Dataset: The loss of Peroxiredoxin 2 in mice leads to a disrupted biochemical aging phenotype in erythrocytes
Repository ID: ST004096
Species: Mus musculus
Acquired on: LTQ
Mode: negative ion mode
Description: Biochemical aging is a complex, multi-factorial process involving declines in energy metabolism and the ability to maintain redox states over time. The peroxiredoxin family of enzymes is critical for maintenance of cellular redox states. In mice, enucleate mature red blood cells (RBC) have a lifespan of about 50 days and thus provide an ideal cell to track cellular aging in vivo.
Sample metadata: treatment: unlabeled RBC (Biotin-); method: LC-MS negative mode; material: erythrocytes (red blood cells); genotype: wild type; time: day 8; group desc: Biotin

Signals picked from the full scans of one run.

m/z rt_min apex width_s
673.4 6.02 5.3e3 2
422.2 6.02 5.3e3 4
416.3 6.02 5.0e3 3
681.2 6.02 4.6e3 2
507.9 6.02 4.2e3 4
641.7 6.02 3.3e3 5
506.3 6.03 1.3e4 2
775.7 6.03 6.2e3 5
714.6 6.03 5.9e3 4
903.9 6.03 5.4e3 5
679.3 6.03 5.3e3 3
708.6 6.03 4.8e3 5
216.3 6.03 4.3e3 4
687.7 6.03 2.7e3 2
455.9 6.03 2.5e3 2
470.6 6.03 2.1e3 2
429.3 6.04 7.5e3 4
309.4 6.04 6.8e3 10
823.3 6.04 6.8e3 9
519.5 6.04 6.7e3 13
442.5 6.04 6.4e3 9
889.5 6.04 6.4e3 6
702.4 6.04 3.5e3 3
409.5 6.04 1.4e4 5
888.0 6.04 1.2e4 3
867.2 6.04 1.0e4 7
176.1 6.04 9.5e3 4
709.5 6.04 6.9e3 4
383.5 6.04 5.5e3 7
478.4 6.04 5.2e3 3
455.3 6.04 3.2e3 2
770.5 6.04 2.6e3 5
342.4 6.05 5.5e3 7
307.3 6.05 5.1e3 3
380.7 6.05 5.0e3 7
538.5 6.05 4.8e3 2
204.2 6.05 4.4e3 11
692.0 6.05 4.2e3 3
390.4 6.05 4.1e3 7
814.5 6.05 2.8e3 5
845.5 6.06 1.4e4 7
652.2 6.06 1.0e4 4
420.3 6.06 9.0e3 15
363.4 6.06 6.5e3 3
304.1 6.06 5.9e3 2
582.7 6.06 4.6e3 4
780.5 6.06 4.3e3 6
451.4 6.06 4.3e3 5
795.3 6.06 4.3e3 9
677.5 6.06 4.2e3 2
308.3 6.06 4.1e3 5
752.6 6.06 3.7e3 12
211.1 6.06 1.6e4 51
351.4 6.06 1.2e4 7
844.2 6.06 1.2e4 7
659.6 6.06 1.1e4 7
808.0 6.06 1.0e4 6
804.1 6.06 5.9e3 4
878.8 6.06 5.3e3 3
376.5 6.06 5.0e3 2
385.3 6.06 4.2e3 8
458.2 6.06 2.9e3 4
289.4 6.06 2.8e3 2
336.5 6.06 2.2e3 4
120.1 6.07 1.5e4 19
261.3 6.07 1.2e4 3
364.3 6.07 1.2e4 13
638.7 6.07 8.2e3 3
203.1 6.07 6.7e3 4
302.4 6.07 6.5e3 4
872.5 6.07 6.4e3 5
412.5 6.07 5.4e3 4
452.4 6.07 5.4e3 5
701.5 6.07 4.6e3 4
728.7 6.07 3.3e3 4
435.6 6.07 2.1e3 3
566.7 6.07 2.1e3 3
280.4 6.08 1.5e4 10
805.0 6.08 9.6e3 3
889.1 6.08 7.9e3 8
479.5 6.08 5.9e3 5
140.2 6.08 5.8e3 5
681.9 6.08 5.8e3 14
438.4 6.08 5.5e3 1
695.3 6.08 4.8e3 12
535.1 6.08 4.3e3 4
240.2 6.08 3.6e3 10
321.5 6.08 3.5e3 17
379.2 6.08 3.4e3 5
491.7 6.08 3.1e3 6
110.2 6.08 2.6e3 7
583.2 6.08 9.8e3 2
407.6 6.08 9.3e3 7
168.2 6.08 9.1e3 27
908.0 6.08 7.3e3 3
690.8 6.08 7.0e3 6
700.5 6.08 5.8e3 10
192.2 6.08 4.9e3 18
306.5 6.08 4.5e3 8
476.5 6.08 4.1e3 3
894.1 6.08 3.8e3 7
579.7 6.08 3.7e3 3
826.1 6.08 3.6e3 4
362.3 6.08 3.6e3 2
398.8 6.09 1.5e4 15
582.1 6.09 1.2e4 3
371.0 6.09 9.5e3 3
868.3 6.09 7.4e3 3
807.5 6.09 7.3e3 7
296.3 6.09 6.7e3 4
884.9 6.09 6.0e3 3
422.0 6.09 5.1e3 2
556.6 6.09 4.8e3 6
838.2 6.09 4.7e3 2
429.8 6.09 4.6e3 3
853.7 6.09 3.5e3 4
274.3 6.09 3.2e3 6
495.3 6.09 2.6e3 3
381.4 6.10 1.3e4 7
357.1 6.10 7.6e3 10
751.5 6.10 7.2e3 15
391.3 6.10 6.3e3 5
248.3 6.10 5.9e3 6
849.2 6.10 5.7e3 6
433.5 6.10 3.2e3 4
637.8 6.10 7.1e3 8
692.6 6.10 5.5e3 4
250.8 6.10 5.4e3 3
843.3 6.10 5.4e3 5
809.0 6.10 5.3e3 7
840.1 6.10 5.2e3 5
383.7 6.10 4.7e3 3
290.2 6.10 4.3e3 4
441.6 6.10 4.3e3 3
457.3 6.10 2.9e3 4
655.3 6.10 2.6e3 4
873.0 6.11 1.5e4 3
886.4 6.11 1.0e4 2
300.7 6.11 8.5e3 2
268.6 6.11 7.5e3 4
358.3 6.11 6.7e3 5
884.3 6.11 6.7e3 4
393.6 6.11 5.2e3 3
432.5 6.11 4.2e3 7
606.8 6.11 4.2e3 4
710.9 6.11 4.1e3 2
377.4 6.11 3.6e3 7
536.8 6.11 2.9e3 6
352.8 6.12 1.4e4 3
862.8 6.12 8.5e3 6
721.6 6.12 8.3e3 3
360.4 6.12 6.9e3 10
793.6 6.12 6.0e3 8
689.9 6.12 5.3e3 3
706.6 6.12 4.7e3 3
824.1 6.12 4.6e3 5
258.3 6.12 4.4e3 7
224.1 6.12 4.0e3 3
234.2 6.12 3.0e3 11
743.6 6.12 2.7e3 5
788.0 6.12 2.4e3 3
679.9 6.12 8.5e3 2
844.7 6.12 7.3e3 4
408.1 6.12 6.8e3 2
456.2 6.12 6.0e3 7
703.9 6.12 4.7e3 3
370.4 6.12 4.0e3 4
470.4 6.12 3.6e3 4
453.4 6.12 3.1e3 7
719.6 6.13 1.1e4 19
691.4 6.13 8.1e3 6
431.4 6.13 7.9e3 10
276.3 6.13 7.1e3 4
383.3 6.13 6.3e3 3
428.5 6.13 6.3e3 3
639.5 6.13 4.2e3 4
349.4 6.13 4.1e3 12
555.1 6.13 3.9e3 4
705.2 6.13 3.6e3 2
236.3 6.13 3.1e3 4
845.4 6.14 1.2e4 5
299.3 6.14 1.2e4 6
661.7 6.14 9.2e3 15
474.5 6.14 7.7e3 12
427.2 6.14 5.3e3 3
337.5 6.14 4.9e3 3
304.5 6.14 4.9e3 3
675.9 6.14 3.9e3 4
463.3 6.14 3.8e3 7
779.5 6.14 3.6e3 4
493.6 6.14 3.2e3 3
578.6 6.14 2.9e3 4
401.1 6.14 1.2e4 2
310.8 6.14 9.8e3 2
666.5 6.14 8.1e3 7
193.2 6.14 7.8e3 20
731.7 6.14 6.9e3 11
355.9 6.14 6.6e3 3
294.3 6.14 3.8e3 10
380.5 6.14 3.8e3 3
